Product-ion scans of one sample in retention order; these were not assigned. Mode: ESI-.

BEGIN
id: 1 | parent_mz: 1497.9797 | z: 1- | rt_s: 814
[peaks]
[152.9951, 24]
[254.9446, 4]
[279.2333, 100]
[281.2488, 2]
[307.2647, 20]
[310.9692, 2]
[415.2262, 12]
[853.4436, 6]
[881.4698, 5]
[1497.9862, 9]
END

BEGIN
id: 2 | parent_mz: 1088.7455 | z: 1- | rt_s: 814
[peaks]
[101.0712, 56]
[101.9333, 42]
[143.1183, 58]
[155.0822, 100]
[186.1239, 84]
[197.1296, 98]
[218.8366, 95]
[218.8584, 40]
[240.1683, 53]
[256.2032, 60]
[893.6108, 89]
END

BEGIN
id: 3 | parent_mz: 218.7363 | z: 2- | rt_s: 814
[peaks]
[55.1074, 20]
[61.0121, 35]
[61.0150, 31]
[71.4797, 23]
[74.6487, 20]
[82.1531, 20]
[132.9897, 42]
[154.9924, 35]
[159.8477, 25]
[160.9117, 21]
[170.9874, 63]
[178.9923, 56]
[190.9921, 45]
[197.9974, 22]
[198.9803, 100]
[198.9992, 86]
END

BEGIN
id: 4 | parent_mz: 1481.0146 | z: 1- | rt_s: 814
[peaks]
[152.9948, 66]
[217.9455, 23]
[217.9662, 14]
[219.9461, 10]
[279.2332, 100]
[280.2365, 76]
[281.2406, 35]
[282.2395, 15]
[307.2649, 12]
[308.2694, 16]
[347.2343, 10]
[403.0413, 9]
[415.2245, 13]
[417.2252, 14]
END

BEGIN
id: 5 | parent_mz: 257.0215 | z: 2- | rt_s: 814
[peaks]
[60.6859, 8]
[80.2356, 7]
[102.0060, 9]
[108.6669, 9]
[126.6904, 8]
[137.2668, 9]
[153.0280, 9]
[209.0014, 10]
[213.0141, 100]
[216.9897, 22]
[217.9499, 21]
[220.0137, 8]
[228.9901, 11]
[230.6546, 9]
[245.4406, 8]
END

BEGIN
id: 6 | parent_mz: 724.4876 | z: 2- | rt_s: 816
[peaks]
[152.9951, 15]
[279.2335, 100]
[280.2371, 9]
[281.2141, 2]
[281.2490, 34]
[282.2532, 3]
[302.2350, 4]
[415.2267, 7]
[710.0754, 2]
END

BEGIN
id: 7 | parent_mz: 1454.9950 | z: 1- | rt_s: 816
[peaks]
[152.9951, 64]
[153.9978, 9]
[154.9992, 9]
[279.2331, 97]
[280.2367, 100]
[281.2422, 44]
[282.2480, 29]
[283.2525, 7]
[308.8292, 6]
[415.2266, 10]
[416.2282, 15]
[417.2332, 10]
[434.2394, 8]
[435.2461, 7]
[696.4707, 6]
[711.9441, 11]
[1052.3745, 6]
[1379.0051, 6]
END

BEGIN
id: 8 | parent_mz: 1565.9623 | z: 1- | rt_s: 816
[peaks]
[108.3969, 5]
[152.9949, 20]
[201.4235, 6]
[218.8340, 8]
[218.8541, 11]
[279.2332, 100]
[307.2635, 23]
[415.2248, 13]
[435.5344, 6]
[1431.9368, 7]
[1497.9663, 14]
END

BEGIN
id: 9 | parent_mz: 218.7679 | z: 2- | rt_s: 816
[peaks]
[50.5947, 17]
[54.8289, 19]
[59.2430, 21]
[61.0133, 43]
[82.8929, 18]
[132.9894, 23]
[140.1865, 20]
[170.9875, 36]
[178.9927, 43]
[198.9814, 100]
[198.9996, 59]
END

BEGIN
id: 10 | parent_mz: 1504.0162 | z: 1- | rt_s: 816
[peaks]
[106.5653, 6]
[152.9950, 53]
[224.9880, 6]
[234.9068, 5]
[235.6279, 7]
[279.2326, 100]
[280.2364, 42]
[302.1905, 26]
[305.2484, 15]
[307.2665, 19]
[308.2675, 12]
[376.5888, 6]
[385.3787, 7]
[415.2256, 16]
[441.5194, 7]
[710.5056, 11]
[1335.7755, 7]
END

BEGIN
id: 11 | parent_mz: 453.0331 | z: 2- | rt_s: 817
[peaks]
[52.9434, 6]
[61.0138, 20]
[88.5970, 7]
[106.8749, 6]
[143.0104, 20]
[210.3038, 7]
[213.0140, 51]
[227.0125, 6]
[239.0096, 9]
[453.0346, 100]
END

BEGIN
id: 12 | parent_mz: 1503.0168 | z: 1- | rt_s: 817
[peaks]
[152.9949, 52]
[153.9972, 3]
[217.0409, 8]
[279.2330, 100]
[280.2358, 25]
[305.2485, 25]
[306.2522, 6]
[307.2637, 23]
[308.2682, 8]
[415.2261, 18]
[416.2278, 6]
[433.2346, 5]
[434.2382, 4]
[443.2589, 3]
[721.4842, 4]
[722.4822, 4]
[723.4935, 3]
[724.4977, 3]
END

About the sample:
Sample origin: Mus musculus
Instrument: Thermo Q Exactive HF-X Orbitrap
Study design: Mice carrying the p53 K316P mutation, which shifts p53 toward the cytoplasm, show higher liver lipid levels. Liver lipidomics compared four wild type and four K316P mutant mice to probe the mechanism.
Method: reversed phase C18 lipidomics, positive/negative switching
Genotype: wild type
Extract: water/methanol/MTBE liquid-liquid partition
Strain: C57BL/6J
Material: liver
Dataset: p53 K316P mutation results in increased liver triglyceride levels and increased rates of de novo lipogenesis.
